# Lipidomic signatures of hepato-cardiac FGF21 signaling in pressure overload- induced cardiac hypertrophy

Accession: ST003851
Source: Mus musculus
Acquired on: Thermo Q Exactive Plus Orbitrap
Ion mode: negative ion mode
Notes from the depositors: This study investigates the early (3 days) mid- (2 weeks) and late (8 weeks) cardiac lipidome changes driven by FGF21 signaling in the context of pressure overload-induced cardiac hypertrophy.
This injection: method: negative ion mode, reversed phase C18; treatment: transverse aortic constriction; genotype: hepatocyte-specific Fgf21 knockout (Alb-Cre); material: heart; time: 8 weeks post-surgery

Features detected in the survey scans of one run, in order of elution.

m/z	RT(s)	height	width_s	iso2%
304.8661	556	9.0e4	23	-
162.8873	556	6.1e4	21	-
792.5767	556	3.4e5	6	-
333.8567	556	2.7e5	22	-
330.8577	556	2.6e5	23	-
200.8505	556	1.3e5	14	-
241.8252	556	6.8e4	27	-
397.0113	556	5.8e4	27	-
227.9067	557	1.3e5	11	-
212.9102	557	1.0e5	19	-
274.8961	557	6.6e4	16	-
228.9054	557	6.4e4	16	-
183.9162	558	2.1e5	11	-
243.9058	558	1.9e5	14	-
868.6087	558	1.7e5	13	-
247.8238	558	9.5e4	21	-
215.8454	558	8.1e4	15	-
180.9883	558	7.7e4	59	-
226.9087	558	7.4e4	11	-
818.5722	558	6.7e4	8	-
349.8173	558	6.6e4	11	-
198.8636	559	1.6e5	19	-
171.8842	559	8.8e4	11	-
240.9112	559	8.1e4	15	-
219.8749	559	6.9e4	7	-
376.8363	559	6.8e4	9	-
770.5717	559	6.8e4	8	-
172.8886	559	6.6e4	29	-
298.8674	559	6.2e4	21	-
198.9035	560	3.1e5	10	-
332.8561	560	1.6e5	19	-
840.6188	560	1.0e5	20	-
359.8463	560	9.6e4	14	-
906.6247	561	3.3e5	9	18
335.8568	561	1.9e5	19	-
217.8777	561	1.8e5	11	-
216.8532	561	1.7e5	17	-
866.6202	561	1.3e5	12	-
218.8773	561	1.2e5	20	-
726.5456	561	1.1e5	9	-
342.8557	561	8.6e4	16	-
180.9724	561	6.0e4	11	-
209.0035	562	6.2e4	22	-
844.5955	563	1.1e5	55	-
243.9529	563	8.0e4	16	-
333.0185	563	6.7e4	99	-
368.9997	563	6.7e4	59	-
235.1449	564	8.1e4	6	-
161.8883	564	7.2e4	26	-
834.6033	564	7.1e4	12	-
293.1793	564	6.5e4	28	-
712.5297	565	1.5e5	11	-
1142.8474	565	1.3e5	45	-
810.5281	566	6.2e4	13	-
695.5046	567	5.9e4	23	-
820.6007	568	7.7e4	21	-
643.0410	568	6.8e4	17	-
203.8774	568	6.3e4	34	-
913.4447	568	6.1e4	5	-
177.8589	569	3.7e5	17	-
815.6296	569	3.3e5	13	22
891.4690	569	2.5e5	14	-
1141.8445	569	1.7e5	45	-
917.4213	569	1.2e5	8	-
181.8561	569	8.3e4	18	-
858.4611	569	7.5e4	8	-
212.9972	569	6.2e4	11	-
918.4210	570	1.4e5	7	105
914.4219	570	9.1e4	8	-
481.3329	570	8.1e4	20	-
916.4206	570	7.6e4	4	-
212.8450	570	7.4e4	16	-
419.2575	570	6.2e4	4	-
317.0069	570	6.0e4	17	-
557.0256	570	5.8e4	31	-
838.5971	571	2.0e5	17	-
729.6162	572	3.3e5	17	-
769.5600	572	1.6e5	13	-
892.4710	572	1.4e5	14	-
184.8576	572	7.6e4	17	-
613.0505	572	6.4e4	28	-
178.8577	573	3.8e5	16	-
922.4763	573	3.0e5	16	-
872.4767	573	2.9e5	9	-
179.8590	573	2.4e5	17	-
206.8500	573	1.9e5	16	-
179.8560	573	1.3e5	14	-
701.5840	573	1.3e5	5	-
1044.8573	573	8.2e4	41	-
850.4693	573	7.4e4	9	-
477.0379	573	6.5e4	19	-
206.9878	573	6.5e4	22	-
224.9977	573	6.3e4	5	-
725.6422	574	2.8e5	18	-
214.8457	574	1.3e5	16	-
768.5576	575	3.3e5	12	-
842.5329	575	2.3e5	14	-
182.8555	575	2.1e5	15	-
209.8490	575	1.8e5	17	-
176.8583	575	1.6e5	14	-
